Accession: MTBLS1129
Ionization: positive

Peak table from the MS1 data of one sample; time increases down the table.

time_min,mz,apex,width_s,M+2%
10.61,773.615,3.0e4,2,-
10.61,404.783,2.8e4,2,-
10.61,386.761,2.8e4,2,-
10.61,385.756,2.6e4,2,-
10.61,702.542,2.3e4,2,-
10.61,689.557,2.2e4,2,-
10.61,425.782,2.2e4,2,-
10.61,743.589,2.1e4,3,-
10.61,477.755,2.0e4,2,-
10.61,764.057,2.0e4,1,-
10.61,784.867,1.9e4,2,-
10.61,364.257,1.9e4,3,-
10.61,736.586,1.8e4,2,-
10.61,464.242,1.7e4,2,-
10.61,391.270,1.5e4,2,-
10.61,730.523,1.5e4,2,-
10.61,575.505,1.5e4,3,-
10.61,416.788,1.5e4,3,-
10.61,476.308,1.4e4,3,-
10.61,336.219,1.4e4,2,-
10.61,728.523,1.4e4,2,-
10.61,410.764,1.4e4,3,-
10.61,383.787,1.4e4,2,-
10.61,822.637,1.3e4,2,-
10.61,422.762,1.3e4,1,-
10.61,331.844,1.3e4,3,-
10.61,394.748,1.3e4,3,-
10.61,476.751,1.3e4,2,-
10.61,806.082,1.2e4,2,-
10.61,729.585,1.2e4,2,-
10.61,385.277,1.1e4,2,-
10.61,387.268,1.1e4,1,-
10.61,406.284,1.0e4,2,-
10.61,611.540,9.9e3,2,-
10.61,738.526,9.7e3,2,-
10.61,384.787,9.3e3,2,-
10.61,594.482,9.3e3,1,-
10.61,346.254,9.1e3,2,-
10.61,423.768,7.3e3,2,-
10.61,528.722,7.1e3,2,-
10.61,422.230,7.0e3,3,-
10.61,520.340,6.9e3,2,-
10.61,625.520,6.8e3,3,-
10.61,438.793,6.6e3,2,-
10.61,303.215,6.3e3,2,-
10.61,925.503,5.0e3,3,-
10.61,360.851,4.9e3,3,-
10.61,451.745,4.5e3,1,-
10.61,247.891,2.8e4,8,-
10.61,343.283,2.7e4,2,-
10.61,603.534,2.6e4,3,-
10.61,731.600,2.3e4,2,-
10.61,380.264,1.8e4,3,-
10.61,717.586,1.8e4,2,-
10.61,381.742,1.5e4,2,-
10.61,242.913,1.4e4,3,-
10.61,805.075,1.4e4,2,-
10.61,361.272,1.3e4,2,-
10.61,548.408,1.2e4,2,-
10.61,426.319,1.2e4,3,-
10.61,472.732,1.2e4,1,-
10.61,299.886,1.1e4,4,-
10.61,339.221,1.1e4,2,-
10.61,629.548,8.1e3,3,-
10.61,497.199,8.0e3,1,-
10.61,265.900,7.8e3,8,-
10.61,408.767,7.8e3,3,-
10.61,378.272,7.8e3,2,-
10.61,294.835,5.9e3,1,-
10.61,530.323,5.8e3,2,-
10.61,387.774,5.8e3,2,-
10.61,816.695,5.5e3,2,-
10.62,627.530,3.2e4,3,-
10.62,577.517,2.1e4,3,-
10.62,100.955,1.8e4,4,-
10.62,379.250,1.3e4,2,-
10.62,143.979,1.1e4,2,-
10.62,347.816,9.5e3,11,-
10.62,601.517,8.1e3,3,-
10.62,360.216,6.4e3,2,-
10.62,173.927,5.7e3,12,-
10.62,370.250,5.5e3,3,-
10.62,599.506,5.3e3,4,-
10.62,298.040,4.5e3,12,-
10.62,165.985,3.3e4,3,-
10.62,407.759,1.8e4,3,-
10.62,335.164,1.1e4,2,-
10.62,248.897,9.8e3,2,-
10.62,167.985,8.8e3,3,-
10.62,471.718,5.9e3,2,-
10.62,135.991,5.8e3,3,-
10.62,327.202,5.5e3,2,-
10.63,163.989,2.3e4,2,-
10.63,369.348,1.9e4,3,-
10.63,124.955,1.7e4,4,-
10.63,303.883,8.6e3,7,-
10.63,406.746,7.9e3,3,-
10.63,971.423,7.8e3,1,-
10.63,133.927,1.3e4,3,-
10.63,197.913,9.2e3,3,-
